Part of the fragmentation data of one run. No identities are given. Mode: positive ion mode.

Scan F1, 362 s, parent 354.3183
| m/z | rel. int. |
|---|---|
| 75.0272 | 14 |
| 77.0069 | 21 |
| 83.0884 | 8 |
| 93.0356 | 12 |
| 94.0429 | 4 |
| 95.0181 | 19 |
| 95.0853 | 4 |
| 97.0266 | 5 |
| 97.1003 | 8 |
| 98.1053 | 6 |
| 117.0731 | 26 |
| 121.0663 | 5 |
| 131.0902 | 16 |
| 132.0913 | 5 |
| 136.0802 | 4 |
| 145.1091 | 6 |
| 146.1077 | 4 |
| 147.0833 | 11 |
| 149.0983 | 7 |
| 155.1115 | 4 |
| 163.1111 | 5 |
| 165.0878 | 4 |
| 177.1426 | 5 |
| 313.2869 | 24 |
| 314.2966 | 9 |
| 320.1737 | 4 |
| 331.2667 | 9 |
| 331.3035 | 100 |
| 331.7274 | 6 |
| 332.3050 | 27 |
| 333.3057 | 6 |
| 339.2277 | 9 |
| 349.3127 | 26 |
| 350.3228 | 7 |
| 352.3293 | 8 |
| 354.3183 | 72 |

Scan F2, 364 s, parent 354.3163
| m/z | rel. int. |
|---|---|
| 75.0261 | 20 |
| 77.0065 | 18 |
| 79.0191 | 7 |
| 81.0710 | 5 |
| 85.1011 | 7 |
| 93.0379 | 28 |
| 94.0396 | 7 |
| 95.0172 | 30 |
| 95.0873 | 4 |
| 111.0463 | 5 |
| 113.0326 | 4 |
| 117.0732 | 13 |
| 119.0748 | 8 |
| 121.0680 | 5 |
| 125.1272 | 6 |
| 131.0901 | 15 |
| 135.0818 | 8 |
| 136.0835 | 4 |
| 147.0863 | 8 |
| 149.0990 | 4 |
| 150.1050 | 4 |
| 155.0325 | 4 |
| 163.1194 | 5 |
| 227.1275 | 5 |
| 249.2542 | 5 |
| 255.2231 | 5 |
| 261.2220 | 4 |
| 295.2898 | 6 |
| 313.2906 | 33 |
| 331.3018 | 100 |
| 332.3061 | 11 |
| 333.3062 | 5 |
| 339.2242 | 5 |
| 349.3153 | 56 |
| 350.3092 | 10 |
| 354.3187 | 63 |

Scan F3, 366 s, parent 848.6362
| m/z | rel. int. |
|---|---|
| 117.0905 | 69 |
| 134.0992 | 16 |
| 155.0195 | 22 |
| 166.0850 | 18 |
| 175.0937 | 17 |
| 175.1287 | 29 |
| 213.1105 | 18 |
| 259.1629 | 22 |
| 269.1893 | 16 |
| 272.8349 | 18 |
| 365.3199 | 17 |
| 368.2807 | 21 |
| 387.3289 | 19 |
| 398.3159 | 21 |
| 469.2659 | 19 |
| 476.3205 | 19 |
| 515.4386 | 17 |
| 552.2886 | 17 |
| 554.3477 | 17 |
| 575.1587 | 19 |
| 579.9186 | 21 |
| 582.3278 | 17 |
| 583.1461 | 17 |
| 695.7347 | 24 |
| 716.9116 | 20 |
| 731.4370 | 30 |
| 733.4372 | 17 |
| 764.5853 | 20 |
| 789.4272 | 19 |
| 791.4195 | 33 |
| 791.4684 | 28 |
| 793.4404 | 27 |
| 835.7731 | 21 |
| 844.3541 | 19 |
| 846.5217 | 20 |
| 848.6379 | 100 |

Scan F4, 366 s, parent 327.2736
| m/z | rel. int. |
|---|---|
| 77.0057 | 14 |
| 78.0048 | 1 |
| 79.0026 | 1 |
| 83.0858 | 2 |
| 95.0159 | 39 |
| 95.0866 | 2 |
| 96.0164 | 2 |
| 97.1031 | 1 |
| 107.0487 | 1 |
| 109.0321 | 2 |
| 109.1043 | 2 |
| 111.1166 | 2 |
| 113.0264 | 14 |
| 117.0377 | 1 |
| 123.1173 | 1 |
| 131.0914 | 1 |
| 133.0681 | 1 |
| 137.1408 | 1 |
| 145.0714 | 1 |
| 147.0844 | 2 |
| 150.0631 | 1 |
| 159.0864 | 1 |
| 161.0984 | 1 |
| 181.1949 | 1 |
| 245.1953 | 1 |
| 249.2564 | 1 |
| 281.2302 | 1 |
| 284.3005 | 1 |
| 292.3245 | 1 |
| 299.2398 | 1 |
| 303.2698 | 1 |
| 307.2117 | 1 |
| 309.2599 | 6 |
| 310.2770 | 2 |
| 325.2372 | 1 |
| 327.2718 | 100 |

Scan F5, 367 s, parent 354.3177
| m/z | rel. int. |
|---|---|
| 75.0268 | 9 |
| 77.0070 | 6 |
| 83.0867 | 5 |
| 85.0269 | 3 |
| 93.0364 | 11 |
| 95.0151 | 27 |
| 99.0628 | 4 |
| 113.0284 | 4 |
| 117.0743 | 18 |
| 125.1288 | 2 |
| 127.0615 | 2 |
| 131.0904 | 10 |
| 135.0792 | 5 |
| 141.1070 | 5 |
| 145.1039 | 6 |
| 147.0845 | 5 |
| 149.0992 | 12 |
| 157.0980 | 2 |
| 167.1102 | 4 |
| 171.1135 | 3 |
| 183.2121 | 3 |
| 187.1511 | 3 |
| 264.2898 | 3 |
| 271.2474 | 3 |
| 295.2788 | 3 |
| 313.2935 | 31 |
| 314.2929 | 9 |
| 322.2440 | 4 |
| 331.2507 | 4 |
| 331.3036 | 100 |
| 332.3038 | 38 |
| 333.3072 | 8 |
| 335.2938 | 4 |
| 349.3130 | 32 |
| 350.3134 | 8 |
| 354.3204 | 52 |

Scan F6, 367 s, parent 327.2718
| m/z | rel. int. |
|---|---|
| 77.0053 | 13 |
| 78.0073 | 1 |
| 81.0697 | 1 |
| 83.0838 | 1 |
| 95.0163 | 39 |
| 95.0866 | 3 |
| 96.0192 | 2 |
| 97.0161 | 1 |
| 97.1009 | 2 |
| 109.0327 | 1 |
| 113.0263 | 13 |
| 117.0387 | 1 |
| 121.1018 | 1 |
| 123.1157 | 1 |
| 137.1326 | 1 |
| 145.0697 | 1 |
| 159.0820 | 2 |
| 161.0966 | 1 |
| 169.1987 | 1 |
| 171.0122 | 1 |
| 173.0154 | 1 |
| 201.1377 | 1 |
| 231.1758 | 1 |
| 249.2556 | 2 |
| 259.2058 | 1 |
| 266.2526 | 1 |
| 284.2947 | 1 |
| 299.2404 | 1 |
| 307.2130 | 1 |
| 307.2650 | 1 |
| 308.2917 | 1 |
| 309.2091 | 1 |
| 309.2612 | 5 |
| 310.2608 | 1 |
| 317.2514 | 1 |
| 327.2709 | 100 |

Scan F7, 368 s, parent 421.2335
| m/z | rel. int. |
|---|---|
| 85.0992 | 8 |
| 105.0660 | 6 |
| 135.0819 | 17 |
| 138.8967 | 7 |
| 140.0784 | 6 |
| 146.9801 | 41 |
| 147.1153 | 8 |
| 149.0558 | 7 |
| 162.0903 | 8 |
| 207.0819 | 9 |
| 226.2144 | 11 |
| 244.1676 | 10 |
| 249.1792 | 11 |
| 268.9678 | 9 |
| 307.1972 | 9 |
| 321.1367 | 12 |
| 331.2613 | 9 |
| 334.3217 | 6 |
| 358.2989 | 9 |
| 361.2274 | 13 |
| 361.8842 | 6 |
| 362.3788 | 9 |
| 367.2653 | 9 |
| 378.2048 | 8 |
| 381.2142 | 8 |
| 387.2925 | 6 |
| 391.2694 | 6 |
| 400.0122 | 15 |
| 403.2144 | 8 |
| 404.3808 | 8 |
| 405.3410 | 7 |
| 406.3446 | 8 |
| 418.3997 | 8 |
| 419.2758 | 22 |
| 419.3142 | 12 |
| 421.2352 | 100 |

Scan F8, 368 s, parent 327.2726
| m/z | rel. int. |
|---|---|
| 77.0065 | 10 |
| 81.0735 | 1 |
| 83.0857 | 2 |
| 95.0159 | 36 |
| 95.0848 | 1 |
| 96.0146 | 2 |
| 97.0170 | 1 |
| 97.1029 | 1 |
| 109.1025 | 2 |
| 113.0266 | 14 |
| 117.0334 | 1 |
| 118.0314 | 1 |
| 123.1151 | 1 |
| 125.1314 | 1 |
| 135.1176 | 1 |
| 145.0701 | 1 |
| 147.0864 | 1 |
| 153.0026 | 1 |
| 157.1114 | 1 |
| 161.0995 | 1 |
| 163.1444 | 1 |
| 167.1056 | 1 |
| 171.0149 | 1 |
| 183.0999 | 1 |
| 211.1539 | 1 |
| 213.1936 | 1 |
| 231.1717 | 1 |
| 249.2587 | 2 |
| 251.2742 | 1 |
| 252.2386 | 1 |
| 284.2892 | 1 |
| 291.2531 | 1 |
| 309.2137 | 1 |
| 309.2629 | 5 |
| 325.2627 | 1 |
| 327.2709 | 100 |

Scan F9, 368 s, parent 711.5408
| m/z | rel. int. |
|---|---|
| 133.0894 | 2 |
| 143.0154 | 2 |
| 158.9948 | 2 |
| 229.0018 | 3 |
| 247.0117 | 3 |
| 261.3177 | 2 |
| 262.9510 | 2 |
| 268.2627 | 2 |
| 335.2183 | 2 |
| 337.2242 | 3 |
| 348.2555 | 2 |
| 364.2794 | 2 |
| 365.2555 | 5 |
| 366.6925 | 2 |
| 367.2626 | 100 |
| 368.2669 | 25 |
| 369.2719 | 8 |
| 386.2805 | 2 |
| 395.1726 | 2 |
| 397.0180 | 2 |
| 397.2310 | 3 |
| 399.2549 | 6 |
| 415.2898 | 3 |
| 469.3394 | 2 |
| 480.0629 | 2 |
| 529.3148 | 2 |
| 589.3331 | 2 |
| 589.3928 | 2 |
| 591.3618 | 3 |
| 648.3693 | 2 |
| 649.3494 | 3 |
| 650.3459 | 2 |
| 650.3976 | 3 |
| 695.6021 | 2 |
| 708.4023 | 3 |
| 709.4036 | 15 |

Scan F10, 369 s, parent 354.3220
| m/z | rel. int. |
|---|---|
| 75.0272 | 9 |
| 77.0043 | 6 |
| 79.0209 | 13 |
| 93.0362 | 5 |
| 95.0150 | 13 |
| 98.1013 | 2 |
| 113.0279 | 8 |
| 117.0727 | 10 |
| 121.0677 | 4 |
| 131.0900 | 11 |
| 132.0936 | 3 |
| 135.0833 | 4 |
| 139.0797 | 4 |
| 147.0813 | 9 |
| 149.1011 | 5 |
| 149.1327 | 2 |
| 153.0969 | 2 |
| 157.0340 | 2 |
| 159.0113 | 2 |
| 175.1084 | 3 |
| 183.1160 | 3 |
| 225.1532 | 3 |
| 272.2050 | 3 |
| 295.2823 | 5 |
| 303.0241 | 2 |
| 313.2930 | 23 |
| 314.2971 | 4 |
| 315.2841 | 2 |
| 331.3021 | 100 |
| 332.3040 | 18 |
| 333.2877 | 3 |
| 337.1893 | 2 |
| 339.2418 | 2 |
| 349.3135 | 26 |
| 350.3154 | 6 |
| 354.3191 | 42 |

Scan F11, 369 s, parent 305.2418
| m/z | rel. int. |
|---|---|
| 95.0507 | 2 |
| 101.0613 | 2 |
| 111.1194 | 1 |
| 113.0594 | 4 |
| 115.0673 | 2 |
| 121.0128 | 2 |
| 123.0798 | 1 |
| 133.1023 | 2 |
| 135.1122 | 1 |
| 139.0201 | 2 |
| 150.0925 | 1 |
| 153.0042 | 3 |
| 153.9994 | 2 |
| 155.0204 | 4 |
| 156.0136 | 2 |
| 171.0125 | 21 |
| 172.0149 | 2 |
| 194.1491 | 2 |
| 208.1766 | 2 |
| 212.0406 | 2 |
| 223.1232 | 6 |
| 230.0438 | 1 |
| 235.2477 | 3 |
| 239.1142 | 4 |
| 246.9783 | 2 |
| 262.0513 | 1 |
| 263.1997 | 2 |
| 265.1357 | 2 |
| 268.2734 | 2 |
| 288.2840 | 2 |
| 299.2132 | 3 |
| 303.1790 | 2 |
| 303.2344 | 3 |
| 303.2984 | 1 |
| 303.3229 | 2 |
| 305.2436 | 100 |

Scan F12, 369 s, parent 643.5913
| m/z | rel. int. |
|---|---|
| 95.0888 | 5 |
| 117.0956 | 4 |
| 137.0093 | 17 |
| 140.0673 | 5 |
| 153.0015 | 17 |
| 155.0191 | 36 |
| 165.0976 | 4 |
| 171.0145 | 100 |
| 172.0132 | 19 |
| 173.0120 | 16 |
| 179.0601 | 6 |
| 190.1210 | 4 |
| 240.8550 | 4 |
| 267.2690 | 4 |
| 287.2014 | 5 |
| 305.2413 | 5 |
| 319.2270 | 4 |
| 321.2416 | 5 |
| 329.2752 | 9 |
| 332.2414 | 6 |
| 337.2264 | 5 |
| 361.2321 | 5 |
| 367.2580 | 9 |
| 389.2870 | 7 |
| 391.3051 | 45 |
| 392.3078 | 6 |
| 393.3024 | 12 |
| 405.2690 | 4 |
| 407.2989 | 22 |
| 408.3065 | 12 |
| 513.3697 | 4 |
| 581.6958 | 4 |
| 640.5588 | 14 |
| 641.3730 | 10 |
| 641.5574 | 11 |
| 643.5885 | 48 |

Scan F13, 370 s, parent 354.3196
| m/z | rel. int. |
|---|---|
| 75.0277 | 3 |
| 77.0074 | 3 |
| 79.0214 | 3 |
| 93.0359 | 9 |
| 95.0168 | 22 |
| 96.0178 | 3 |
| 107.0506 | 2 |
| 113.0282 | 7 |
| 117.0745 | 8 |
| 125.0609 | 2 |
| 131.0878 | 16 |
| 135.0829 | 4 |
| 145.1057 | 3 |
| 146.1049 | 2 |
| 147.0836 | 7 |
| 149.0998 | 7 |
| 155.1815 | 2 |
| 163.1131 | 4 |
| 167.1124 | 3 |
| 207.1511 | 2 |
| 285.2603 | 2 |
| 293.2613 | 3 |
| 313.2939 | 26 |
| 313.9036 | 2 |
| 314.2915 | 5 |
| 331.2136 | 3 |
| 331.3017 | 100 |
| 332.3017 | 18 |
| 333.3069 | 8 |
| 335.2887 | 5 |
| 336.3013 | 2 |
| 349.2664 | 5 |
| 349.3108 | 28 |
| 350.3141 | 6 |
| 351.3297 | 2 |
| 354.3192 | 48 |

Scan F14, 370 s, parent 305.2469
| m/z | rel. int. |
|---|---|
| 79.0592 | 1 |
| 98.0580 | 1 |
| 110.0614 | 1 |
| 116.9966 | 2 |
| 120.0718 | 1 |
| 121.0676 | 1 |
| 121.0954 | 2 |
| 129.0695 | 3 |
| 132.0767 | 1 |
| 136.1107 | 2 |
| 137.0064 | 1 |
| 139.1094 | 1 |
| 152.9781 | 2 |
| 153.0947 | 1 |
| 155.0103 | 3 |
| 171.0138 | 15 |
| 185.1423 | 3 |
| 188.1220 | 2 |
| 193.1816 | 1 |
| 194.1429 | 1 |
| 211.9007 | 1 |
| 212.2448 | 2 |
| 217.0063 | 1 |
| 223.1084 | 1 |
| 239.1101 | 1 |
| 268.2379 | 2 |
| 287.1472 | 2 |
| 290.1001 | 2 |
| 303.2278 | 3 |
| 305.2437 | 100 |

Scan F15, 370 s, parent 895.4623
| m/z | rel. int. |
|---|---|
| 85.1039 | 5 |
| 132.0887 | 6 |
| 143.0876 | 6 |
| 155.0907 | 5 |
| 199.1520 | 6 |
| 212.9396 | 5 |
| 261.1848 | 5 |
| 274.9697 | 5 |
| 347.1873 | 5 |
| 352.1873 | 5 |
| 379.3343 | 5 |
| 401.2393 | 7 |
| 523.3743 | 5 |
| 527.3544 | 5 |
| 535.3345 | 8 |
| 553.2907 | 5 |
| 595.3659 | 9 |
| 621.3698 | 5 |
| 643.5751 | 6 |
| 654.3599 | 5 |
| 655.3818 | 7 |
| 662.6707 | 6 |
| 715.4269 | 5 |
| 716.4111 | 5 |
| 760.4610 | 5 |
| 771.4557 | 7 |
| 775.4166 | 5 |
| 777.4432 | 7 |
| 815.4905 | 10 |
| 835.4431 | 18 |
| 836.4633 | 6 |
| 891.5611 | 5 |
| 892.5539 | 6 |
| 893.4554 | 10 |
| 893.4935 | 9 |
| 895.4655 | 100 |

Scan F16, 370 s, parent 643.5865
| m/z | rel. int. |
|---|---|
| 105.0685 | 4 |
| 121.0120 | 6 |
| 133.0882 | 5 |
| 137.0068 | 7 |
| 137.0906 | 5 |
| 153.0029 | 9 |
| 155.0191 | 34 |
| 157.1004 | 4 |
| 161.1320 | 5 |
| 171.0144 | 100 |
| 172.0098 | 9 |
| 173.0087 | 5 |
| 201.1637 | 6 |
| 212.0544 | 4 |
| 242.2852 | 5 |
| 303.2194 | 4 |
| 367.2605 | 7 |
| 370.2845 | 6 |
| 371.2788 | 4 |
| 372.2253 | 4 |
| 389.2932 | 4 |
| 391.3083 | 33 |
| 392.3045 | 12 |
| 393.3001 | 5 |
| 407.2984 | 25 |
| 408.3024 | 8 |
| 409.3073 | 5 |
| 437.7814 | 4 |
| 462.3193 | 4 |
| 465.3985 | 4 |
| 640.3443 | 5 |
| 640.5496 | 9 |
| 641.3520 | 4 |
| 641.4120 | 8 |
| 641.5663 | 11 |
| 643.5878 | 88 |

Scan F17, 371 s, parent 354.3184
| m/z | rel. int. |
|---|---|
| 75.0266 | 7 |
| 76.0243 | 3 |
| 77.0061 | 9 |
| 79.0205 | 4 |
| 81.0788 | 3 |
| 83.0895 | 3 |
| 85.0448 | 4 |
| 85.1012 | 3 |
| 93.0380 | 11 |
| 95.0159 | 19 |
| 97.0472 | 6 |
| 99.0600 | 5 |
| 107.0550 | 6 |
| 117.0754 | 12 |
| 118.0738 | 4 |
| 125.0629 | 4 |
| 125.1348 | 3 |
| 131.0876 | 19 |
| 148.0852 | 3 |
| 149.0995 | 9 |
| 163.1131 | 7 |
| 164.1170 | 3 |
| 167.1115 | 5 |
| 197.1737 | 4 |
| 221.2348 | 3 |
| 263.2373 | 4 |
| 275.2364 | 4 |
| 275.7805 | 3 |
| 313.2913 | 30 |
| 331.2229 | 3 |
| 331.2613 | 3 |
| 331.3023 | 100 |
| 332.3062 | 27 |
| 349.3124 | 34 |
| 350.3169 | 16 |
| 354.3184 | 53 |

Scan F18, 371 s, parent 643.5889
| m/z | rel. int. |
|---|---|
| 87.0443 | 5 |
| 96.0217 | 4 |
| 121.0114 | 4 |
| 137.0085 | 7 |
| 139.0226 | 3 |
| 153.0041 | 8 |
| 155.0182 | 34 |
| 156.0214 | 6 |
| 157.0142 | 4 |
| 171.0138 | 100 |
| 172.0157 | 5 |
| 173.0113 | 9 |
| 189.0230 | 5 |
| 221.1386 | 4 |
| 255.2299 | 3 |
| 319.2238 | 3 |
| 327.2699 | 4 |
| 347.2549 | 8 |
| 349.2719 | 3 |
| 362.2674 | 3 |
| 365.2428 | 4 |
| 367.2705 | 5 |
| 369.2768 | 4 |
| 389.2831 | 4 |
| 391.2709 | 3 |
| 391.3073 | 30 |
| 392.3128 | 12 |
| 407.3000 | 21 |
| 408.3021 | 5 |
| 449.3312 | 4 |
| 478.8754 | 3 |
| 585.3595 | 4 |
| 640.5602 | 7 |
| 641.3889 | 4 |
| 641.5626 | 4 |
| 643.5893 | 68 |

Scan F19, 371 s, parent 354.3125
| m/z | rel. int. |
|---|---|
| 75.0264 | 4 |
| 77.0055 | 9 |
| 79.0209 | 7 |
| 85.1033 | 5 |
| 93.0370 | 10 |
| 95.0161 | 27 |
| 99.0437 | 8 |
| 115.0601 | 5 |
| 117.0736 | 32 |
| 121.0689 | 4 |
| 131.0904 | 21 |
| 132.0894 | 4 |
| 135.0828 | 4 |
| 139.0781 | 4 |
| 139.1485 | 3 |
| 145.0936 | 6 |
| 147.0793 | 6 |
| 148.0897 | 3 |
| 149.0980 | 21 |
| 169.1202 | 5 |
| 169.1944 | 4 |
| 253.2921 | 4 |
| 295.2875 | 4 |
| 297.3029 | 4 |
| 313.2890 | 20 |
| 320.2560 | 4 |
| 321.2982 | 4 |
| 329.2848 | 5 |
| 330.7516 | 4 |
| 331.3032 | 100 |
| 332.3080 | 29 |
| 333.3003 | 7 |
| 341.0505 | 4 |
| 349.3136 | 40 |
| 350.3260 | 9 |
| 352.3018 | 4 |

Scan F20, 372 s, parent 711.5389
| m/z | rel. int. |
|---|---|
| 131.0841 | 3 |
| 145.1053 | 2 |
| 147.1171 | 2 |
| 199.0365 | 1 |
| 303.3064 | 2 |
| 337.2264 | 1 |
| 353.2897 | 1 |
| 362.2736 | 1 |
| 365.2592 | 2 |
| 367.1721 | 2 |
| 367.2641 | 100 |
| 368.2649 | 30 |
| 369.2744 | 10 |
| 383.2591 | 2 |
| 394.2506 | 2 |
| 397.1841 | 1 |
| 399.2564 | 3 |
| 409.2717 | 2 |
| 413.2793 | 1 |
| 433.3372 | 2 |
| 437.1691 | 2 |
| 469.3331 | 1 |
| 522.9253 | 1 |
| 523.4133 | 2 |
| 589.3293 | 1 |
| 591.3647 | 1 |
| 649.3467 | 4 |
| 649.4081 | 1 |
| 650.3597 | 3 |
| 650.4012 | 2 |
| 658.7332 | 1 |
| 686.2092 | 1 |
| 708.7003 | 2 |
| 709.3808 | 14 |
| 709.5044 | 2 |
| 711.5369 | 2 |

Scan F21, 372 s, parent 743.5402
| m/z | rel. int. |
|---|---|
| 87.0269 | 5 |
| 87.0632 | 6 |
| 89.0607 | 5 |
| 109.0772 | 7 |
| 112.0747 | 5 |
| 133.0827 | 11 |
| 143.0131 | 16 |
| 199.0387 | 19 |
| 215.0449 | 11 |
| 233.1731 | 5 |
| 251.2397 | 8 |
| 317.2110 | 7 |
| 341.9529 | 7 |
| 343.2326 | 6 |
| 347.1942 | 5 |
| 367.2643 | 100 |
| 368.2706 | 32 |
| 369.2643 | 8 |
| 381.2423 | 11 |
| 383.2592 | 18 |
| 384.2605 | 8 |
| 395.2324 | 8 |
| 397.2367 | 19 |
| 398.2400 | 8 |
| 399.2560 | 72 |
| 400.2540 | 21 |
| 401.2603 | 9 |
| 417.2225 | 8 |
| 470.9012 | 6 |
| 600.7257 | 6 |
| 604.3469 | 6 |
| 633.4410 | 5 |
| 680.3846 | 6 |
| 681.3857 | 9 |
| 740.3990 | 13 |
| 741.3979 | 28 |

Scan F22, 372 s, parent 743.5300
| m/z | rel. int. |
|---|---|
| 101.0633 | 5 |
| 143.0151 | 17 |
| 145.1109 | 5 |
| 147.1197 | 5 |
| 151.0671 | 5 |
| 162.0222 | 5 |
| 177.1111 | 6 |
| 184.0754 | 5 |
| 199.0395 | 10 |
| 256.2396 | 7 |
| 295.2916 | 6 |
| 328.2789 | 5 |
| 339.2010 | 5 |
| 365.2590 | 6 |
| 367.2683 | 100 |
| 368.2653 | 23 |
| 369.2555 | 9 |
| 381.2390 | 6 |
| 383.2599 | 15 |
| 384.2680 | 8 |
| 397.2374 | 20 |
| 397.3175 | 6 |
| 399.2550 | 73 |
| 400.1843 | 5 |
| 400.2599 | 25 |
| 403.2645 | 6 |
| 417.7719 | 8 |
| 448.3114 | 6 |
| 559.3321 | 6 |
| 620.3785 | 6 |
| 681.7624 | 6 |
| 724.4902 | 5 |
| 740.4303 | 6 |
| 741.3918 | 9 |
| 741.4919 | 5 |
| 741.5203 | 6 |

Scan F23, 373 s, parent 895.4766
| m/z | rel. int. |
|---|---|
| 121.0998 | 10 |
| 131.0963 | 7 |
| 133.0996 | 9 |
| 155.0860 | 7 |
| 171.1153 | 10 |
| 172.1224 | 11 |
| 174.1107 | 7 |
| 175.1436 | 10 |
| 183.1148 | 8 |
| 185.0840 | 7 |
| 222.0771 | 9 |
| 235.2100 | 8 |
| 252.1855 | 12 |
| 367.2651 | 8 |
| 399.2570 | 9 |
| 536.3391 | 9 |
| 595.3595 | 11 |
| 616.3832 | 7 |
| 655.3868 | 13 |
| 656.3799 | 7 |
| 659.4254 | 7 |
| 715.4158 | 16 |
| 715.4797 | 8 |
| 716.4130 | 10 |
| 775.4132 | 13 |
| 778.4432 | 8 |
| 817.1505 | 7 |
| 833.4999 | 7 |
| 835.4339 | 15 |
| 836.4230 | 15 |
| 836.4852 | 10 |
| 837.4731 | 8 |
| 892.5320 | 7 |
| 893.4907 | 13 |
| 893.5774 | 7 |
| 895.4797 | 100 |

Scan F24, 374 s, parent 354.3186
| m/z | rel. int. |
|---|---|
| 75.0257 | 12 |
| 77.0073 | 9 |
| 83.0871 | 4 |
| 93.0376 | 20 |
| 95.0150 | 20 |
| 97.1021 | 2 |
| 99.0600 | 4 |
| 105.0703 | 6 |
| 107.0512 | 6 |
| 111.1152 | 5 |
| 113.0264 | 9 |
| 115.0589 | 3 |
| 117.0725 | 35 |
| 118.0766 | 4 |
| 121.0670 | 3 |
| 131.0885 | 26 |
| 132.0908 | 5 |
| 135.0832 | 4 |
| 145.0656 | 3 |
| 147.0865 | 11 |
| 149.0945 | 4 |
| 153.1028 | 2 |
| 164.1269 | 3 |
| 165.0952 | 5 |
| 197.2249 | 5 |
| 213.2380 | 2 |
| 313.2948 | 23 |
| 314.2901 | 7 |
| 331.3017 | 100 |
| 332.3037 | 22 |
| 333.3066 | 3 |
| 335.2946 | 3 |
| 336.3042 | 4 |
| 349.3139 | 34 |
| 350.3235 | 9 |
| 354.3203 | 53 |

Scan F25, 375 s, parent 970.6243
| m/z | rel. int. |
|---|---|
| 133.0875 | 16 |
| 147.0784 | 11 |
| 153.0050 | 10 |
| 157.0984 | 9 |
| 165.1464 | 10 |
| 175.1460 | 13 |
| 177.1304 | 13 |
| 201.1670 | 9 |
| 214.0029 | 11 |
| 214.9879 | 11 |
| 237.1619 | 10 |
| 247.0159 | 27 |
| 267.2637 | 12 |
| 273.2264 | 18 |
| 291.2277 | 14 |
| 321.2279 | 9 |
| 391.3074 | 10 |
| 441.2756 | 9 |
| 643.5842 | 12 |
| 643.6241 | 9 |
| 667.4121 | 12 |
| 671.4167 | 10 |
| 686.5922 | 9 |
| 698.5478 | 21 |
| 723.8995 | 9 |
| 727.4149 | 10 |
| 748.8525 | 10 |
| 789.4366 | 9 |
| 907.4780 | 30 |
| 951.8534 | 14 |
| 967.5168 | 100 |
| 967.6625 | 15 |
| 967.8342 | 14 |
| 968.3851 | 12 |
| 968.5240 | 81 |
| 968.6548 | 16 |

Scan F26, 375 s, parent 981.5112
| m/z | rel. int. |
|---|---|
| 131.0831 | 12 |
| 155.0686 | 8 |
| 231.0300 | 6 |
| 265.1648 | 8 |
| 294.2209 | 7 |
| 295.2278 | 6 |
| 295.2829 | 6 |
| 320.3245 | 7 |
| 327.2659 | 7 |
| 363.3027 | 6 |
| 375.2284 | 7 |
| 375.6973 | 7 |
| 421.3527 | 8 |
| 612.4913 | 6 |
| 621.3627 | 10 |
| 681.3868 | 9 |
| 681.4291 | 6 |
| 682.4055 | 9 |
| 739.4009 | 6 |
| 741.4191 | 24 |
| 741.4715 | 6 |
| 743.4376 | 10 |
| 802.4517 | 7 |
| 804.4790 | 7 |
| 828.9510 | 6 |
| 832.3533 | 6 |
| 861.4565 | 11 |
| 904.2772 | 8 |
| 921.4895 | 27 |
| 922.4625 | 6 |
| 923.4797 | 8 |
| 977.5068 | 6 |
| 977.5969 | 11 |
| 978.5945 | 7 |
| 979.5308 | 14 |
| 981.5093 | 100 |

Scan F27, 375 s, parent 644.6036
| m/z | rel. int. |
|---|---|
| 83.0922 | 4 |
| 93.0707 | 4 |
| 99.0819 | 8 |
| 121.0137 | 5 |
| 137.0088 | 7 |
| 145.1012 | 4 |
| 153.0046 | 22 |
| 155.0191 | 23 |
| 157.0002 | 5 |
| 171.0135 | 100 |
| 172.0148 | 10 |
| 173.0105 | 13 |
| 176.0082 | 4 |
| 177.1685 | 5 |
| 199.0595 | 4 |
| 214.0081 | 4 |
| 227.1982 | 4 |
| 284.2702 | 4 |
| 285.2500 | 4 |
| 319.2220 | 7 |
| 335.2124 | 4 |
| 337.2242 | 4 |
| 361.2628 | 4 |
| 368.2710 | 5 |
| 369.2786 | 7 |
| 391.3056 | 41 |
| 392.3113 | 10 |
| 393.3076 | 5 |
| 407.2997 | 14 |
| 409.2955 | 8 |
| 628.0798 | 4 |
| 641.3282 | 4 |
| 641.4844 | 4 |
| 641.5636 | 6 |
| 642.3599 | 6 |
| 642.5627 | 4 |

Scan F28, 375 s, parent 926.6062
| m/z | rel. int. |
|---|---|
| 87.0443 | 17 |
| 133.0836 | 20 |
| 135.1188 | 13 |
| 146.1116 | 15 |
| 171.1095 | 14 |
| 221.1301 | 14 |
| 231.0201 | 18 |
| 236.1606 | 15 |
| 245.9187 | 13 |
| 247.2060 | 42 |
| 283.1691 | 15 |
| 301.1367 | 15 |
| 395.1749 | 16 |
| 470.2984 | 13 |
| 505.3256 | 18 |
| 506.3520 | 15 |
| 522.3742 | 16 |
| 565.3598 | 23 |
| 565.4247 | 14 |
| 623.3898 | 22 |
| 627.4349 | 15 |
| 685.3908 | 25 |
| 745.4200 | 15 |
| 761.4615 | 14 |
| 764.8050 | 14 |
| 806.4424 | 14 |
| 821.4761 | 15 |
| 864.4634 | 14 |
| 865.4591 | 27 |
| 922.0170 | 16 |
| 923.4958 | 100 |
| 923.5511 | 32 |
| 924.4639 | 27 |
| 924.5046 | 41 |
| 924.5602 | 20 |
| 926.5934 | 57 |

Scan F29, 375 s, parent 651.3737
| m/z | rel. int. |
|---|---|
| 77.0089 | 12 |
| 95.0172 | 11 |
| 125.1349 | 11 |
| 137.0072 | 14 |
| 155.0134 | 15 |
| 171.0123 | 75 |
| 221.1393 | 15 |
| 251.1239 | 14 |
| 285.2592 | 13 |
| 305.2469 | 16 |
| 307.2698 | 18 |
| 319.2184 | 18 |
| 329.2933 | 16 |
| 335.2099 | 14 |
| 337.2372 | 17 |
| 353.2888 | 19 |
| 367.2646 | 100 |
| 368.2666 | 50 |
| 369.2784 | 13 |
| 399.2683 | 14 |
| 403.2693 | 23 |
| 405.2813 | 17 |
| 412.2884 | 15 |
| 469.2987 | 14 |
| 535.3337 | 13 |
| 589.3987 | 12 |
| 591.3703 | 14 |
| 592.3347 | 15 |
| 592.3763 | 14 |
| 593.3943 | 13 |
| 594.3563 | 12 |
| 635.5231 | 26 |
| 637.5431 | 13 |
| 649.3586 | 29 |
| 649.3909 | 28 |
| 651.3702 | 63 |

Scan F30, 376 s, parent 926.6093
| m/z | rel. int. |
|---|---|
| 119.0887 | 29 |
| 149.0014 | 20 |
| 170.0966 | 18 |
| 177.1115 | 18 |
| 235.0858 | 20 |
| 247.2084 | 27 |
| 271.1529 | 36 |
| 291.2306 | 42 |
| 347.1602 | 21 |
| 377.2805 | 21 |
| 408.3209 | 24 |
| 500.3368 | 19 |
| 503.3536 | 20 |
| 512.3220 | 24 |
| 531.5936 | 23 |
| 618.3880 | 22 |
| 623.4500 | 24 |
| 626.3234 | 19 |
| 683.3757 | 24 |
| 745.4069 | 25 |
| 746.4590 | 36 |
| 776.8901 | 23 |
| 821.4857 | 20 |
| 844.0491 | 22 |
| 863.4579 | 32 |
| 863.5149 | 19 |
| 866.4976 | 23 |
| 868.4775 | 21 |
| 897.3990 | 19 |
| 913.7535 | 22 |
| 922.0173 | 28 |
| 923.0012 | 23 |
| 923.4327 | 26 |
| 923.4983 | 99 |
| 923.6182 | 19 |
| 924.5087 | 100 |

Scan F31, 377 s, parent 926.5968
| m/z | rel. int. |
|---|---|
| 81.0720 | 15 |
| 85.0999 | 27 |
| 115.0776 | 15 |
| 121.0632 | 21 |
| 159.1192 | 22 |
| 161.0811 | 28 |
| 175.1291 | 27 |
| 175.1466 | 20 |
| 205.1601 | 16 |
| 245.1310 | 16 |
| 273.2651 | 16 |
| 278.1958 | 15 |
| 281.2385 | 16 |
| 291.2341 | 19 |
| 325.1377 | 16 |
| 367.2787 | 15 |
| 460.2836 | 16 |
| 563.3607 | 19 |
| 565.3491 | 49 |
| 614.9176 | 20 |
| 623.3957 | 34 |
| 625.4014 | 25 |
| 652.8646 | 21 |
| 683.3977 | 18 |
| 745.4333 | 37 |
| 805.4514 | 24 |
| 808.4760 | 19 |
| 823.6404 | 17 |
| 863.4817 | 19 |
| 865.4625 | 37 |
| 867.4615 | 23 |
| 872.4085 | 16 |
| 923.5069 | 100 |
| 924.4868 | 33 |
| 924.5475 | 25 |
| 924.6073 | 17 |

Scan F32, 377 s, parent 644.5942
| m/z | rel. int. |
|---|---|
| 89.0587 | 5 |
| 118.8519 | 3 |
| 137.0084 | 4 |
| 139.0248 | 4 |
| 145.1016 | 4 |
| 153.0051 | 16 |
| 155.0197 | 21 |
| 157.0169 | 6 |
| 171.0136 | 100 |
| 172.0155 | 13 |
| 173.0098 | 9 |
| 189.0232 | 7 |
| 205.1431 | 3 |
| 227.1976 | 8 |
| 232.0753 | 3 |
| 235.2062 | 3 |
| 242.2980 | 4 |
| 301.1507 | 3 |
| 303.2290 | 3 |
| 312.2844 | 4 |
| 327.2784 | 3 |
| 328.2774 | 4 |
| 349.1909 | 3 |
| 349.2744 | 6 |
| 367.2659 | 6 |
| 369.2676 | 3 |
| 389.3027 | 3 |
| 389.3574 | 3 |
| 391.3076 | 31 |
| 392.3009 | 13 |
| 393.3135 | 5 |
| 407.2968 | 12 |
| 408.3041 | 4 |
| 641.4342 | 4 |
| 641.5649 | 8 |
| 644.5909 | 30 |

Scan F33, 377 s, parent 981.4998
| m/z | rel. int. |
|---|---|
| 118.0746 | 5 |
| 129.0666 | 6 |
| 131.0869 | 11 |
| 145.0975 | 9 |
| 169.1022 | 6 |
| 171.1166 | 10 |
| 247.0117 | 18 |
| 358.2345 | 6 |
| 369.2892 | 7 |
| 438.2823 | 5 |
| 536.3607 | 7 |
| 558.2792 | 5 |
| 579.3802 | 5 |
| 621.3644 | 6 |
| 681.4229 | 6 |
| 682.4026 | 9 |
| 698.4376 | 6 |
| 704.8945 | 6 |
| 741.4053 | 11 |
| 741.4476 | 6 |
| 799.4821 | 8 |
| 801.4462 | 8 |
| 803.4494 | 6 |
| 860.5242 | 6 |
| 861.4565 | 11 |
| 899.5182 | 9 |
| 921.4904 | 18 |
| 921.5472 | 6 |
| 923.5115 | 8 |
| 924.4745 | 6 |
| 926.6652 | 7 |
| 939.8668 | 8 |
| 977.5814 | 11 |
| 979.5046 | 11 |
| 979.5504 | 11 |
| 981.5057 | 100 |

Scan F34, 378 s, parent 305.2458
| m/z | rel. int. |
|---|---|
| 95.0851 | 3 |
| 99.0456 | 1 |
| 110.1010 | 2 |
| 113.0565 | 1 |
| 127.0748 | 1 |
| 134.0937 | 1 |
| 155.0197 | 7 |
| 157.0670 | 1 |
| 171.0147 | 12 |
| 172.0162 | 4 |
| 181.9956 | 2 |
| 189.0345 | 1 |
| 193.1695 | 1 |
| 223.1156 | 6 |
| 239.1082 | 1 |
| 248.0097 | 2 |
| 263.2040 | 2 |
| 286.2358 | 1 |
| 287.1056 | 2 |
| 303.2180 | 5 |
| 305.2455 | 100 |

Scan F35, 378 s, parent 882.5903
| m/z | rel. int. |
|---|---|
| 89.0631 | 12 |
| 133.0847 | 9 |
| 145.1102 | 8 |
| 155.0262 | 8 |
| 177.1302 | 14 |
| 184.9497 | 7 |
| 190.9635 | 7 |
| 239.1590 | 7 |
| 239.2370 | 15 |
| 247.2066 | 8 |
| 291.2402 | 22 |
| 292.2368 | 14 |
| 341.1694 | 8 |
| 403.3201 | 7 |
| 460.3273 | 8 |
| 489.3351 | 7 |
| 551.9827 | 8 |
| 589.2514 | 7 |
| 603.4076 | 9 |
| 640.3861 | 8 |
| 641.4080 | 11 |
| 699.4207 | 9 |
| 701.3958 | 12 |
| 702.4215 | 7 |
| 703.3878 | 11 |
| 761.4484 | 15 |
| 821.4329 | 31 |
| 822.4344 | 9 |
| 823.4186 | 10 |
| 825.4131 | 8 |
| 825.4521 | 12 |
| 878.5131 | 8 |
| 879.3146 | 9 |
| 879.4811 | 43 |
| 880.4937 | 21 |
| 882.5788 | 100 |

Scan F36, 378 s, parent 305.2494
| m/z | rel. int. |
|---|---|
| 99.0459 | 1 |
| 118.9936 | 2 |
| 121.0938 | 2 |
| 123.0735 | 1 |
| 153.0025 | 1 |
| 153.0502 | 1 |
| 154.0076 | 2 |
| 155.0190 | 1 |
| 156.0210 | 1 |
| 165.0558 | 1 |
| 171.0156 | 16 |
| 171.1390 | 1 |
| 172.0167 | 2 |
| 183.1749 | 2 |
| 201.0198 | 1 |
| 223.0615 | 1 |
| 223.1131 | 2 |
| 239.1136 | 1 |
| 240.1137 | 1 |
| 247.2420 | 1 |
| 250.2643 | 1 |
| 261.1128 | 1 |
| 285.2893 | 1 |
| 288.2698 | 1 |
| 288.6823 | 1 |
| 303.2307 | 2 |
| 305.2456 | 100 |

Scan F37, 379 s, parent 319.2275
| m/z | rel. int. |
|---|---|
| 81.0700 | 2 |
| 95.0833 | 1 |
| 97.0652 | 1 |
| 119.0832 | 2 |
| 145.0595 | 2 |
| 181.1140 | 2 |
| 193.1179 | 2 |
| 204.1727 | 2 |
| 205.1227 | 2 |
| 212.1471 | 2 |
| 214.7658 | 2 |
| 217.1004 | 2 |
| 239.2369 | 1 |
| 239.9067 | 2 |
| 242.2731 | 2 |
| 249.2163 | 1 |
| 269.2293 | 1 |
| 277.2275 | 3 |
| 279.2251 | 1 |
| 290.1436 | 2 |
| 300.2596 | 2 |
| 309.2056 | 3 |
| 310.2058 | 2 |
| 317.2055 | 1 |
| 319.2234 | 100 |

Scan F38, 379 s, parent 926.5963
| m/z | rel. int. |
|---|---|
| 118.0710 | 12 |
| 135.0732 | 11 |
| 184.0681 | 15 |
| 228.0807 | 11 |
| 231.1384 | 12 |
| 245.1871 | 11 |
| 291.2433 | 20 |
| 292.2316 | 20 |
| 293.1411 | 14 |
| 339.9270 | 11 |
| 433.3619 | 14 |
| 443.3281 | 17 |
| 453.3582 | 14 |
| 454.5537 | 11 |
| 521.3592 | 13 |
| 548.3591 | 12 |
| 565.3577 | 11 |
| 610.8381 | 12 |
| 626.3726 | 15 |
| 685.4139 | 15 |
| 687.4171 | 16 |
| 745.4064 | 23 |
| 746.4122 | 16 |
| 802.5165 | 11 |
| 805.4595 | 20 |
| 809.4467 | 12 |
| 865.4402 | 24 |
| 865.4779 | 22 |
| 868.5156 | 23 |
| 922.0019 | 16 |
| 922.5048 | 19 |
| 923.4907 | 59 |
| 923.6708 | 13 |
| 923.8141 | 12 |
| 924.4858 | 31 |
| 926.6043 | 100 |

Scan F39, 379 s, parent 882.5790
| m/z | rel. int. |
|---|---|
| 147.0810 | 10 |
| 172.0091 | 12 |
| 205.1096 | 15 |
| 213.1672 | 9 |
| 241.1493 | 13 |
| 247.2088 | 13 |
| 273.2339 | 14 |
| 291.2281 | 13 |
| 349.1322 | 13 |
| 358.3295 | 13 |
| 470.7176 | 10 |
| 491.3164 | 13 |
| 521.3217 | 16 |
| 527.3581 | 10 |
| 537.4148 | 11 |
| 581.3420 | 14 |
| 581.3966 | 12 |
| 616.4233 | 14 |
| 641.3622 | 33 |
| 692.8813 | 13 |
| 699.4091 | 11 |
| 705.5049 | 9 |
| 743.1014 | 10 |
| 761.4669 | 10 |
| 763.4356 | 10 |
| 819.4351 | 13 |
| 821.4690 | 17 |
| 822.4321 | 25 |
| 847.9332 | 12 |
| 879.0338 | 10 |
| 879.4656 | 45 |
| 879.5191 | 33 |
| 880.4744 | 27 |
| 880.5782 | 14 |
| 880.6486 | 11 |
| 882.5752 | 100 |

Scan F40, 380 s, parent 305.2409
| m/z | rel. int. |
|---|---|
| 97.0666 | 1 |
| 98.9882 | 1 |
| 101.0596 | 1 |
| 111.1171 | 1 |
| 113.0606 | 2 |
| 121.0136 | 1 |
| 122.0579 | 1 |
| 124.1215 | 1 |
| 137.0087 | 1 |
| 137.0976 | 1 |
| 139.0220 | 1 |
| 153.0004 | 1 |
| 154.9680 | 1 |
| 155.0233 | 3 |
| 164.1116 | 1 |
| 171.0146 | 14 |
| 171.0542 | 1 |
| 182.1551 | 1 |
| 189.0730 | 1 |
| 199.8955 | 1 |
| 214.1587 | 1 |
| 221.1098 | 1 |
| 223.1223 | 3 |
| 233.2128 | 1 |
| 239.1147 | 1 |
| 243.2047 | 1 |
| 249.2306 | 1 |
| 251.2003 | 1 |
| 269.2507 | 1 |
| 278.2424 | 1 |
| 281.8959 | 1 |
| 289.2613 | 1 |
| 298.8863 | 1 |
| 303.2243 | 4 |
| 303.3022 | 1 |
| 305.2441 | 100 |

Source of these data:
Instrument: maXis
Study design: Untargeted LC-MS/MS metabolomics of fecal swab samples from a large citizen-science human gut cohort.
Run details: run type: blank
Dataset: AmericanGut3K dataset
Tags: Fecal
MassIVE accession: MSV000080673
